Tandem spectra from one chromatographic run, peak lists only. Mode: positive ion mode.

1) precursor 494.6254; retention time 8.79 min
143.8236 [67]; 223.0862 [83]; 229.0662 [77]; 233.0779 [68]; 242.3010 [89]; 254.0165 [94]; 269.1176 [88]; 271.2867 [76]; 282.0550 [82]; 327.2099 [77]; 348.7098 [67]; 355.2141 [68]; 356.9104 [68]; 425.7397 [73]; 429.1549 [73]; 453.0454 [70]; 453.2912 [68]; 474.8382 [100]

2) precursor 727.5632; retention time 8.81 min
226.9492 [30]; 235.1301 [35]; 339.1842 [28]; 373.1647 [35]; 413.2326 [31]; 419.2441 [42]; 429.2205 [29]; 430.1268 [29]; 445.1246 [36]; 459.2360 [33]; 460.2528 [33]; 485.2508 [73]; 541.3165 [33]; 555.3272 [50]; 583.3646 [49]; 625.3710 [88]; 626.3708 [100]; 725.4607 [47]

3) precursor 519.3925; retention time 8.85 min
128.0664 [75]; 131.0840 [79]; 184.8827 [77]; 257.0955 [88]; 281.1090 [69]; 307.2157 [98]; 358.1335 [69]; 388.2551 [81]; 404.2479 [85]; 433.1581 [98]; 452.8323 [73]; 454.3286 [100]; 464.5034 [71]; 479.7806 [100]; 482.3429 [75]; 495.2394 [71]; 516.3788 [73]; 516.5038 [71]

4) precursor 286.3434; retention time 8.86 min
119.1505 [4]; 121.0963 [4]; 135.1112 [4]; 137.1314 [6]; 172.0638 [4]; 198.9921 [3]; 203.1859 [5]; 207.1541 [4]; 220.9307 [5]; 237.1511 [5]; 261.1803 [4]; 261.9367 [4]; 268.2938 [5]; 274.1781 [4]; 276.1449 [5]; 277.8616 [5]; 284.2040 [5]; 284.2931 [100]

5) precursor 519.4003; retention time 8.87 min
119.0875 [73]; 165.0514 [84]; 213.1319 [62]; 223.1074 [64]; 270.3151 [71]; 311.2896 [64]; 312.2876 [68]; 362.9441 [60]; 365.1541 [60]; 370.3141 [73]; 375.2596 [81]; 421.0656 [75]; 435.7299 [78]; 449.0791 [100]; 480.3473 [62]; 500.2345 [76]; 503.3330 [65]; 517.5552 [62]

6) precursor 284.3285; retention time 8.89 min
56.0315 [79]; 97.0975 [85]; 109.1169 [86]; 116.1090 [93]; 117.1083 [100]; 122.1012 [98]; 123.1049 [78]; 133.0990 [74]; 195.0695 [85]; 195.1738 [91]; 219.9109 [97]; 243.0593 [76]; 248.9151 [79]; 251.1053 [97]; 259.1734 [79]; 265.1802 [85]; 265.2530 [81]; 269.7108 [91]

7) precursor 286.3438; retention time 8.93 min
121.0987 [6]; 149.0324 [7]; 163.1447 [6]; 172.1293 [8]; 181.0307 [7]; 196.0945 [7]; 199.0739 [8]; 199.9228 [6]; 207.0027 [6]; 220.9341 [11]; 232.1183 [8]; 240.9147 [6]; 245.1653 [7]; 250.2113 [7]; 263.1109 [7]; 264.0997 [7]; 267.2041 [6]; 284.2937 [100]

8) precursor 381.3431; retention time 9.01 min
108.9654 [20]; 109.0319 [21]; 109.1008 [100]; 245.1619 [30]; 249.0381 [22]; 286.1468 [24]; 295.1995 [22]; 301.2105 [24]; 341.3228 [25]; 352.2148 [21]; 363.3044 [27]; 364.2777 [54]; 364.8577 [21]; 366.3152 [21]; 367.3215 [25]; 371.1918 [28]; 378.2924 [26]; 379.2956 [34]

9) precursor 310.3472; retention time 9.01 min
97.1017 [23]; 114.0903 [37]; 135.1150 [26]; 142.1216 [33]; 149.1315 [33]; 151.1486 [25]; 154.1658 [24]; 177.1617 [24]; 184.1663 [28]; 198.1872 [27]; 226.2158 [31]; 228.1929 [23]; 254.1490 [22]; 255.2467 [27]; 275.2739 [93]; 276.2766 [26]; 293.2825 [100]; 294.2853 [67]

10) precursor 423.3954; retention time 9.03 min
155.9849 [77]; 167.1008 [66]; 168.0721 [70]; 177.1605 [77]; 203.0439 [70]; 212.0873 [88]; 216.9311 [66]; 222.0179 [69]; 224.0122 [62]; 226.9469 [69]; 241.0936 [72]; 295.1858 [66]; 306.9263 [69]; 350.2305 [70]; 364.2497 [66]; 417.0527 [81]; 421.3010 [100]; 423.4009 [66]

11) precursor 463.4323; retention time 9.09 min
131.0815 [30]; 177.0894 [28]; 199.1463 [23]; 221.2293 [25]; 247.2194 [24]; 307.2971 [26]; 333.2350 [32]; 399.3602 [49]; 417.3797 [41]; 421.3056 [38]; 423.3238 [83]; 424.3268 [25]; 427.3554 [35]; 441.3297 [63]; 442.3303 [25]; 442.3623 [27]; 445.3661 [100]; 446.3703 [41]

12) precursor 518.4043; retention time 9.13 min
135.0275 [78]; 183.0652 [98]; 189.1249 [64]; 221.0761 [92]; 247.0061 [77]; 253.0514 [62]; 270.3219 [70]; 294.9385 [70]; 313.1453 [75]; 343.2398 [75]; 354.6793 [70]; 421.3215 [61]; 443.2594 [61]; 477.2711 [62]; 500.3307 [100]; 515.3370 [62]; 516.3428 [64]; 516.5013 [98]

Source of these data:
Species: Cyanobacteria
Mass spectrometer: maXis
Preparation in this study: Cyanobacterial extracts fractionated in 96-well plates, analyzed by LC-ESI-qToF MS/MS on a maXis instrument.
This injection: method: LC-ESI-qToF MS/MS, maXis
Title: Cyanobacteria
Accession: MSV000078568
